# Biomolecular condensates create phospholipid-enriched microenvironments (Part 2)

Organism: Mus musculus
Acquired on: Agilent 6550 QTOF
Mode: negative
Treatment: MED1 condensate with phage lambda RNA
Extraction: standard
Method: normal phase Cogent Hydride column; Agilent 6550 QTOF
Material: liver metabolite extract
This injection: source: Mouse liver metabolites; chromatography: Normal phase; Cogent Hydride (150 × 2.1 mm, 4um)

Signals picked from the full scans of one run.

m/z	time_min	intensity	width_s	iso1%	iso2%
667.832	22.99	2.1e4	84	-	-
456.888	22.99	2.1e4	81	-	-
501.880	22.99	1.9e4	63	-	-
501.374	22.99	1.9e4	72	-	-
614.852	22.99	1.6e4	86	-	-
668.830	22.99	1.5e4	76	64	54
410.884	22.99	1.4e4	72	-	-
468.903	22.99	1.4e4	81	-	-
294.944	22.99	1.2e4	77	-	-
810.816	22.99	1.1e4	75	-	-
480.877	22.99	1.0e4	39	-	-
583.848	22.99	9.6e3	37	-	-
500.376	22.99	9.6e3	28	-	-
718.828	22.99	8.9e3	37	-	-
815.809	22.99	8.2e3	19	-	-
581.938	22.99	8.0e3	22	-	-
793.808	22.99	7.9e3	23	-	-
561.366	22.99	7.5e3	10	-	-
435.888	22.99	6.9e3	11	-	-
247.941	23.01	3.6e4	136	-	-
303.929	23.01	3.0e4	171	-	-
604.862	23.01	2.3e4	95	-	-
606.862	23.01	2.2e4	87	-	-
768.812	23.01	1.2e4	64	-	-
261.956	23.01	8.9e3	37	-	-
360.902	23.01	8.8e3	20	-	-
448.388	23.01	8.5e3	7	-	-
514.891	23.01	7.2e3	8	-	-
635.332	23.01	7.0e3	8	-	-
665.835	23.02	3.4e4	124	-	-
285.989	23.02	3.2e4	52	-	-
294.890	23.02	2.8e4	125	-	-
188.972	23.02	2.6e4	128	-	-
563.858	23.02	2.5e4	98	-	-
304.927	23.02	2.3e4	119	-	-
708.836	23.02	1.8e4	73	-	-
613.853	23.02	1.7e4	83	-	-
710.836	23.02	1.7e4	78	-	-
407.903	23.02	1.5e4	93	-	-
291.948	23.02	1.3e4	80	-	-
410.935	23.02	1.2e4	82	-	-
679.848	23.02	1.2e4	74	-	-
585.862	23.02	1.1e4	68	-	-
635.836	23.02	1.0e4	27	-	-
717.827	23.02	1.0e4	45	-	-
214.968	23.02	1.0e4	76	-	-
481.888	23.02	9.4e3	29	-	-
541.859	23.02	6.6e3	5	-	-
712.831	23.02	6.5e3	8	-	-
365.930	23.04	3.7e4	150	-	-
232.980	23.04	3.3e4	152	-	-
248.939	23.04	3.2e4	131	-	-
136.992	23.04	1.8e4	108	-	-
511.913	23.04	1.6e4	90	-	-
398.865	23.04	1.1e4	34	-	-
661.839	23.04	1.1e4	43	-	-
405.381	23.04	9.6e3	27	-	-
354.908	23.04	9.5e3	33	-	-
761.810	23.04	9.2e3	17	-	-
353.393	23.04	8.7e3	15	-	-
620.870	23.04	8.7e3	17	-	-
636.837	23.04	6.9e3	13	-	-
405.904	23.06	2.8e4	134	-	-
553.864	23.06	1.7e4	71	-	-
689.835	23.06	9.5e3	51	-	-
199.954	23.06	7.8e3	17	-	-
331.960	23.06	6.5e3	5	-	-
285.961	23.07	1.9e4	36	-	-
287.955	23.07	1.6e4	92	-	-
492.868	23.07	1.6e4	54	-	-
304.963	23.07	1.2e4	74	-	-
156.021	23.07	9.3e3	6	-	-
690.834	23.09	3.0e4	108	-	-
420.918	23.09	2.0e4	113	38	-
604.350	23.09	8.4e3	29	-	-
314.905	23.09	7.6e3	17	-	-
390.934	23.09	7.2e3	12	-	-
419.920	23.11	1.6e4	96	-	-
406.903	23.12	4.0e4	158	-	-
809.818	23.12	1.2e4	69	-	-
554.867	23.12	8.8e3	29	-	-
329.030	23.12	8.5e3	13	-	-
814.810	23.14	1.2e4	66	-	-
331.918	23.14	1.1e4	78	-	-
543.897	23.14	9.5e3	46	-	-
917.785	23.14	9.2e3	24	-	-
646.872	23.14	7.5e3	22	-	-
306.962	23.16	2.3e4	108	-	-
900.777	23.16	1.2e4	65	-	-
560.368	23.16	8.7e3	22	-	-
523.889	23.16	7.7e3	19	-	-
317.945	23.17	2.4e4	128	-	-
314.055	23.17	1.2e4	79	-	-
448.888	23.17	1.1e4	8	-	-
470.872	23.17	8.1e3	14	-	-
306.910	23.19	1.6e4	82	-	-
612.855	23.20	1.3e4	72	-	-
197.958	23.20	1.2e4	85	-	-
708.323	23.20	7.4e3	11	-	-
397.916	23.22	1.2e4	76	-	-
